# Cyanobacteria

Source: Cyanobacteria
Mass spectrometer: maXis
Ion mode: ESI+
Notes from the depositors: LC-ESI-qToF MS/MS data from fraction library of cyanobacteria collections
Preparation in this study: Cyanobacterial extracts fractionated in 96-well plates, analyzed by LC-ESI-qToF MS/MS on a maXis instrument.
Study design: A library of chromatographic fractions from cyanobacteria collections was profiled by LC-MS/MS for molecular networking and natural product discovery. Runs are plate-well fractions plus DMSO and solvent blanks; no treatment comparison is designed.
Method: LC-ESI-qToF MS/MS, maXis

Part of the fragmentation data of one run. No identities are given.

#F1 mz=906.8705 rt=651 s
strong (>30%): 226.9502 566.8801 702.8585
medium (5-30%): 158.9629 294.9446 362.9297 430.9102 498.8992 634.8799 770.8473

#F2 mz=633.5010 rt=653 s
strong (>30%): 158.9651 226.9518 298.2780 362.9258 430.9125
medium (5-30%): 242.1775 299.2783 363.9264 498.8932 504.3608

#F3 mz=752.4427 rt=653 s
strong (>30%): 709.3781 710.3829 711.3804
medium (5-30%): 158.9617 226.9523 694.3503 712.3808 713.3882 749.5389 750.5574

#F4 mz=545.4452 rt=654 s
strong (>30%): 158.9631 187.0969 226.9520 320.1576 344.1326 362.1931 419.2728 503.3336 542.6029 543.3821

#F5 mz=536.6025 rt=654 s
strong (>30%): 184.9095 284.2940 318.7903 362.9319 404.9444 439.2416 453.7942 497.2892 532.8464 533.3457

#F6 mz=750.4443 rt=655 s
strong (>30%): 709.3789 710.3824 711.3808
medium (5-30%): 158.9616 226.9491 362.9287 653.3234 693.3477 694.3546 712.3837

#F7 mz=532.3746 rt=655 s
strong (>30%): 226.9483 530.5266
medium (5-30%): 158.9647 362.9273 430.9146 521.3403 529.4016 529.5423 530.3203 530.3636

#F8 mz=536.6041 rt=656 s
strong (>30%): 197.9805 284.2945 366.8436 447.9005 471.7973 472.9190 532.8464 533.3588 533.8512 534.5918

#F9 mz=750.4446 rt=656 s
strong (>30%): 709.3805 710.3821 711.3816
medium (5-30%): 226.9501 320.8624 362.9336 388.8528 654.3355 693.3434 712.3809

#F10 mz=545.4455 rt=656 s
strong (>30%): 171.0650 188.9881 216.9233 226.9496 274.2277 502.4906 542.5328 543.3474 543.3856 543.5355

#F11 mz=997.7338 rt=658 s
strong (>30%): 146.1174 226.9516 228.9580 345.0115 430.9131 439.2873 466.5269 494.5616 521.1537 887.7147

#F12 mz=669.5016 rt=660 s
strong (>30%): 226.9519 430.9163
medium (5-30%): 128.9501 158.9633 235.1386 294.9465 311.2901 362.9245 498.9015 666.8073
